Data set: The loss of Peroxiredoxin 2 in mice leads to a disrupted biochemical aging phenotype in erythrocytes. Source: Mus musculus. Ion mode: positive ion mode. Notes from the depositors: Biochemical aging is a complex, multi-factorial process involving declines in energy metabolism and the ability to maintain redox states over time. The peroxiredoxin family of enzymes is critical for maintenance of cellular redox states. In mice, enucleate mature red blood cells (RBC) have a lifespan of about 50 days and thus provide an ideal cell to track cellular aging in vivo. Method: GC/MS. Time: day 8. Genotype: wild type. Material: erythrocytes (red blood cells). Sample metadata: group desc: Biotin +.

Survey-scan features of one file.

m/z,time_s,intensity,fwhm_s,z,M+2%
192.2,467,7.9e4,2,-,-
76.1,467,7.1e4,2,-,-
267.2,468,6.5e4,1,-,-
131.1,469,6.4e4,3,-,-
151.3,469,1.3e5,1,-,-
96.0,469,7.7e4,1,-,-
86.2,469,6.7e4,2,-,-
72.3,470,1.9e5,1,-,-
56.1,470,1.4e5,2,-,-
189.5,470,8.9e4,2,-,-
76.1,470,8.6e4,1,-,-
71.2,470,7.7e4,2,-,-
115.1,470,7.4e4,2,-,-
105.1,470,3.0e5,1,-,-
133.2,470,2.8e5,2,-,-
78.1,470,2.1e5,2,-,-
104.1,470,2.1e5,1,-,-
55.1,470,1.7e5,1,-,-
119.1,470,1.4e5,1,-,-
79.1,470,1.3e5,1,-,-
117.2,470,1.3e5,2,-,-
103.2,470,1.0e5,1,-,-
89.0,470,9.7e4,1,-,-
168.3,470,8.5e4,2,-,-
134.1,470,8.2e4,2,-,-
53.1,470,7.0e4,1,-,-
65.1,470,2.9e5,1,-,-
283.2,470,2.4e5,1,1,-
206.7,470,2.4e5,2,-,-
280.4,470,1.9e5,1,-,-
167.9,470,1.7e5,2,-,-
285.1,470,1.6e5,1,-,-
209.1,470,1.4e5,1,-,-
51.1,470,1.4e5,2,-,-
267.1,470,1.1e5,2,1,-
265.2,470,1.1e5,1,-,-
369.2,470,1.1e5,2,-,-
151.1,470,9.8e4,2,-,-
249.1,470,8.8e4,1,-,-
120.0,470,8.4e4,4,-,-
266.1,470,7.7e4,1,-,-
210.8,470,7.5e4,2,-,-
286.1,470,7.0e4,1,-,-
59.1,470,7.0e4,2,-,-
188.1,470,6.9e4,2,-,-
222.1,470,6.7e4,1,-,-
145.1,470,6.3e4,1,-,-
221.3,471,1.3e5,1,-,-
308.0,471,1.1e5,1,-,-
146.1,471,1.1e5,3,-,-
70.1,471,6.9e4,2,-,-
205.1,471,6.5e4,1,-,-
206.2,471,6.9e4,1,-,-
170.2,472,1.3e5,1,-,-
96.0,473,6.3e4,2,-,-
75.1,473,2.3e5,3,-,-
233.1,473,9.3e4,1,-,-
189.1,473,1.1e5,1,-,-
146.3,473,9.4e4,3,-,-
206.1,473,7.1e4,3,-,-
74.1,473,1.4e5,1,-,-
221.2,473,1.1e5,1,-,-
55.1,473,8.5e4,1,-,-
145.6,473,6.5e4,2,-,-
220.8,474,6.5e4,2,-,-
133.2,476,6.3e4,2,-,-
96.1,476,7.8e4,2,-,-
206.2,478,8.1e4,9,-,-
193.1,479,7.3e4,1,-,-
149.2,480,8.4e4,1,-,-
69.0,480,1.3e5,3,-,-
205.7,481,7.2e4,3,-,-
78.0,482,7.2e4,2,-,-
280.7,482,6.1e4,2,-,-
179.1,485,1.1e5,1,-,-
194.1,485,2.8e5,2,-,-
270.3,485,2.6e5,1,1,-
148.1,485,1.8e5,2,-,-
180.1,485,1.7e5,1,1,14
193.0,485,1.6e5,2,-,-
208.1,485,1.2e5,2,-,-
146.0,485,1.1e5,2,-,-
133.0,485,1.0e5,1,-,-
103.0,485,9.1e4,2,-,-
191.2,485,8.6e4,3,-,-
71.0,485,8.2e4,1,-,-
131.2,485,7.7e4,1,-,-
149.1,485,7.4e4,2,-,-
119.0,485,6.7e4,1,-,-
117.1,485,6.3e4,3,-,-
178.2,485,6.1e4,2,-,-
192.2,485,1.0e5,1,-,-
298.2,485,8.5e4,1,-,-
76.0,485,6.6e4,2,-,-
59.1,485,1.2e5,2,-,-
91.2,485,9.9e4,2,-,-
132.1,485,6.3e4,2,-,-
83.1,487,6.3e4,2,-,-
202.2,487,6.5e4,3,-,-
218.1,488,1.7e5,1,-,-
188.3,488,1.0e5,1,-,-
99.9,488,8.9e4,2,-,-
154.5,489,9.2e4,1,-,-
258.2,489,1.8e5,1,1,17
140.2,489,7.0e4,1,-,-
230.1,490,2.2e5,2,-,-
72.1,490,2.0e5,2,-,-
146.5,490,1.0e5,2,-,-
281.1,491,1.0e5,1,-,-
206.7,492,2.4e5,4,-,-
206.3,492,6.9e4,2,-,-
146.7,493,1.7e5,2,-,-
70.1,493,7.0e4,2,-,-
131.2,493,6.7e4,3,-,-
96.1,494,8.6e4,1,-,-
281.4,494,7.2e4,3,-,-
71.9,494,7.1e4,2,-,-
69.1,495,8.3e4,4,-,-
76.5,495,8.3e4,1,-,-
209.1,495,1.0e5,2,-,-
66.2,495,6.9e4,1,-,-
221.1,498,8.7e4,3,-,-
56.1,498,8.2e4,2,-,-
281.3,498,9.9e4,2,-,-
86.2,498,2.2e5,1,1,-
206.6,498,1.7e5,2,-,-
263.2,498,1.3e5,1,-,-
281.1,498,1.1e5,6,-,-
72.4,499,1.5e5,1,-,-
191.1,500,8.1e4,2,-,-
77.0,502,1.9e5,1,-,-
209.2,502,1.4e5,6,-,-
195.1,503,1.8e5,1,1,-
75.2,503,1.3e5,1,-,-
72.2,504,1.1e5,1,-,-
115.1,504,9.6e4,2,-,-
86.1,504,1.2e5,1,-,-
281.1,504,9.8e4,1,-,-
74.1,506,9.7e4,7,-,-
281.4,506,6.4e4,2,-,-
146.3,508,6.5e4,3,-,-
290.2,508,8.9e4,1,-,-
148.0,509,9.9e4,3,-,-
260.3,509,1.4e5,1,-,-
133.1,510,9.3e4,2,-,-
76.0,510,6.4e4,2,-,-
146.2,512,7.1e4,2,-,-
206.4,512,8.4e4,2,-,-
209.1,513,1.0e5,2,-,-
72.7,513,1.2e5,2,-,-
204.2,514,7.6e4,2,-,-
56.1,514,7.3e4,1,-,-
281.2,515,1.6e5,2,-,-
191.1,515,1.0e5,1,-,-
76.7,516,7.9e4,1,-,-
86.1,516,7.2e4,2,-,-
209.4,517,6.3e4,2,-,-
146.4,518,7.9e4,2,-,-
96.1,519,7.4e4,2,-,-
191.2,519,8.5e4,3,-,-
135.2,520,6.7e4,2,-,-
299.2,521,1.5e5,2,-,-
369.0,521,1.2e5,1,1,9
217.3,521,1.0e5,1,1,-
133.2,521,8.6e4,3,-,-
225.1,521,7.7e4,1,-,-
95.9,521,7.5e4,1,-,-
72.1,521,7.6e4,4,-,-
74.0,521,6.3e4,2,-,-
211.9,522,7.3e4,2,-,-
211.1,522,1.3e5,2,-,-
283.1,522,7.6e4,2,1,-
213.1,522,6.6e4,1,-,-
149.1,522,6.3e4,5,-,-
205.5,522,6.1e4,2,-,-
208.2,522,1.3e5,1,-,-
212.3,522,1.3e5,1,-,-
69.1,522,1.0e5,7,-,-
129.1,522,6.4e4,2,-,-
208.1,524,1.4e5,3,-,-
209.2,525,1.2e5,3,-,-
69.1,525,8.6e4,2,-,-
191.1,526,6.3e4,4,-,-
355.2,526,8.9e4,1,-,-
70.1,528,7.7e4,2,-,-
148.7,528,6.7e4,1,-,-
142.2,528,1.6e5,1,-,-
148.1,528,8.0e4,3,-,-
128.0,530,2.4e5,1,-,-
74.1,530,1.5e5,2,-,-
72.3,530,1.5e5,2,-,-
245.2,530,8.5e4,1,-,-
75.0,530,2.0e5,2,-,-
247.2,530,1.7e5,1,1,9
132.9,530,9.6e4,2,-,-
230.3,530,7.8e4,1,1,-
100.0,530,6.3e4,2,-,-
281.1,531,1.1e5,5,-,-
282.2,531,9.7e4,2,-,-
355.2,531,8.1e4,1,1,-
221.2,531,7.7e4,3,-,-
267.0,531,6.6e4,2,-,-
71.8,531,6.5e4,2,-,-
96.1,532,7.1e4,2,-,-
56.1,532,6.9e4,1,-,-
191.3,533,6.8e4,2,-,-
188.3,533,9.3e4,1,-,-
86.1,534,1.1e5,1,-,-
71.8,535,8.0e4,3,-,-
146.1,535,7.1e4,4,-,-
221.2,535,6.7e4,2,-,-
281.5,536,6.6e4,1,-,-
77.0,536,1.4e5,2,-,-
133.2,536,7.8e4,3,-,-
209.1,537,9.1e4,13,1,-
147.3,537,2.4e5,3,-,-
86.4,539,6.5e4,1,-,-
76.0,539,6.2e4,2,-,-
96.0,539,7.0e4,1,-,-
120.1,539,6.3e4,1,-,-
146.6,540,1.1e5,1,-,-
132.8,540,6.5e4,3,-,-
211.2,541,6.3e4,2,1,-
77.1,542,9.7e4,4,-,-
146.7,543,1.6e5,2,-,-
69.0,543,7.5e4,6,-,-
74.6,543,8.2e4,1,-,-
206.6,545,1.5e5,2,-,-
117.1,545,6.2e4,1,-,-
77.2,545,8.6e4,2,-,-
66.0,545,6.4e4,4,-,-
299.2,546,1.2e5,1,-,-
72.3,546,1.2e5,2,-,-
448.4,546,7.1e4,2,1,-
191.1,546,7.2e4,5,-,-
133.1,547,8.9e4,3,-,-
208.3,548,8.8e4,2,-,-
51.1,548,6.8e4,1,-,-
86.1,549,1.0e5,1,-,-
96.1,549,6.7e4,2,-,-
147.2,550,2.6e5,2,-,-
146.2,550,6.9e4,2,-,-
116.2,550,6.3e4,2,-,-
96.1,551,1.1e5,1,-,-
193.0,551,6.1e4,2,-,-
209.1,552,8.9e4,4,-,-
340.9,553,9.7e4,2,-,-
341.2,553,1.9e5,2,1,7
86.1,556,8.0e4,3,-,-
146.5,556,8.8e4,2,-,-
208.9,557,6.9e4,4,-,-
86.3,558,6.7e4,1,-,-
93.1,558,2.6e5,2,-,-
57.1,558,2.5e5,2,-,-
55.1,558,1.6e5,1,-,-
104.1,558,1.4e5,1,-,-
89.8,558,1.2e5,1,-,-
79.0,558,7.4e4,2,-,-
106.1,558,7.4e4,2,-,-
133.2,558,2.8e5,1,-,-
105.1,558,2.1e5,1,-,-
71.1,558,1.9e5,2,-,-
65.1,558,1.6e5,1,-,-
78.1,558,1.5e5,1,-,-
70.2,558,1.0e5,1,-,-
119.2,558,9.1e4,1,-,-
117.1,558,8.9e4,1,-,-
217.4,558,8.4e4,2,-,-
56.2,558,7.3e4,2,-,-
77.1,559,1.7e5,2,-,-
103.0,559,9.1e4,1,-,-
209.3,559,6.9e4,1,-,-
191.1,561,7.2e4,5,-,-
146.7,561,2.4e5,3,-,-
276.1,561,1.8e5,1,-,-
206.4,561,1.7e5,2,-,-
68.7,561,9.1e4,2,-,-
141.2,561,7.1e4,1,-,-
209.2,561,7.1e4,1,-,-
281.5,561,7.0e4,1,-,-
118.4,561,6.5e4,1,-,-
204.9,561,6.1e4,3,-,-
261.2,562,2.3e5,2,1,-
189.3,562,1.9e5,2,-,-
203.3,562,1.6e5,1,-,-
165.2,562,1.6e5,2,-,-
145.1,562,1.5e5,2,-,-
55.1,562,1.4e5,1,-,-
128.1,562,1.3e5,1,-,-
131.0,562,1.2e5,2,-,-
205.2,562,1.2e5,2,-,-
291.2,562,1.1e5,1,-,-
105.2,562,1.1e5,2,-,-
164.8,562,1.1e5,2,-,-
119.2,562,1.1e5,1,-,-
129.0,562,9.5e4,2,-,-
219.2,562,9.3e4,1,-,-
177.1,562,9.2e4,1,-,-
56.4,562,8.5e4,2,-,-
91.0,562,8.5e4,1,-,-
163.3,562,7.7e4,1,-,-
71.3,562,7.6e4,1,-,-
202.1,562,7.2e4,1,-,-
142.2,562,6.8e4,1,-,-
116.8,562,6.7e4,1,-,-
69.1,562,9.0e4,2,-,-
117.2,562,8.9e4,1,-,-
76.1,562,8.7e4,2,-,-
115.2,562,7.7e4,2,-,-
179.2,562,7.6e4,2,-,-
121.0,562,6.2e4,1,-,-
281.1,562,1.2e5,3,-,-
133.1,562,9.7e4,2,-,-
96.2,564,6.1e4,2,-,-
133.1,565,1.1e5,1,-,-
86.2,566,1.1e5,1,-,-
148.0,568,7.7e4,2,-,-
217.2,568,1.4e5,1,-,-
260.2,568,1.2e5,1,-,-
128.2,568,8.3e4,1,-,-
146.3,569,9.3e4,2,-,-
55.2,569,6.7e4,2,-,-
131.1,569,6.6e4,1,-,-
69.0,569,9.1e4,4,-,-
281.2,570,1.4e5,1,-,-
149.1,570,7.0e4,2,-,-
76.6,570,6.4e4,2,-,-
283.1,570,6.2e4,1,-,-
72.3,571,1.7e5,1,-,-
129.1,571,7.7e4,1,-,-
86.1,571,2.2e5,1,1,9
205.4,572,6.3e4,2,-,-
77.1,573,8.6e4,6,-,-
319.1,574,1.1e5,2,1,-
304.2,574,6.4e4,2,-,-
216.2,574,2.9e5,1,-,-
72.1,574,2.2e5,1,-,-
226.1,574,2.2e5,1,-,-
318.3,574,1.5e5,1,-,-
319.5,574,1.1e5,2,1,-
301.2,574,9.2e4,1,-,-
187.3,574,8.8e4,1,-,-
132.1,574,8.0e4,2,-,-
316.3,574,7.9e4,2,-,-
171.9,574,7.7e4,1,-,-
114.2,574,6.8e4,2,-,-
155.1,575,2.8e5,1,-,-
229.2,575,1.9e5,1,1,8
202.4,575,1.8e5,2,-,-
59.1,575,1.7e5,1,-,-
188.2,575,1.7e5,1,-,-
133.1,575,1.5e5,1,-,-
200.2,575,1.4e5,1,-,-
345.3,575,1.3e5,1,-,-
131.1,575,1.2e5,1,-,-
139.1,575,1.2e5,1,-,-
218.2,575,1.1e5,1,1,17
149.1,575,1.1e5,2,-,-
217.2,575,9.8e4,1,-,-
71.1,575,9.4e4,2,-,-
112.1,575,9.3e4,1,-,-
113.1,575,9.3e4,1,-,-
129.1,575,9.2e4,1,-,-
157.2,575,8.9e4,1,-,-
77.2,575,8.8e4,1,-,-
130.2,575,8.6e4,1,-,-
100.1,575,7.9e4,2,-,-
344.2,575,7.8e4,1,-,-
189.2,575,7.6e4,1,-,-
212.2,575,7.3e4,1,-,-
145.1,575,7.1e4,2,-,-
211.2,575,2.2e5,1,-,-
145.8,575,1.0e5,1,-,-
221.2,575,6.4e4,2,-,-
191.1,575,9.9e4,2,-,-
206.6,576,1.5e5,2,-,-
86.2,576,8.0e4,1,-,-
69.1,576,7.3e4,1,-,-
74.9,576,1.3e5,2,-,-
281.1,578,1.2e5,3,-,-
149.1,578,7.2e4,2,-,-
145.9,578,6.1e4,2,-,-
129.1,579,1.7e5,1,1,28
217.2,579,1.5e5,1,-,-
206.1,579,8.0e4,2,-,-
132.7,579,7.7e4,2,-,-
191.2,579,6.3e4,3,-,-
59.2,579,6.6e4,1,-,-
209.1,579,9.5e4,2,-,-
206.7,582,1.8e5,2,-,-
72.6,582,1.0e5,1,-,-
149.0,582,7.7e4,2,-,-
68.3,583,2.7e5,3,-,-
87.1,583,1.3e5,1,-,-
242.3,583,9.1e4,1,-,-
113.1,583,8.7e4,2,-,-
66.2,583,8.4e4,1,-,-
285.9,583,8.3e4,2,-,-
280.8,583,7.3e4,2,-,-
200.2,583,6.2e4,1,-,-
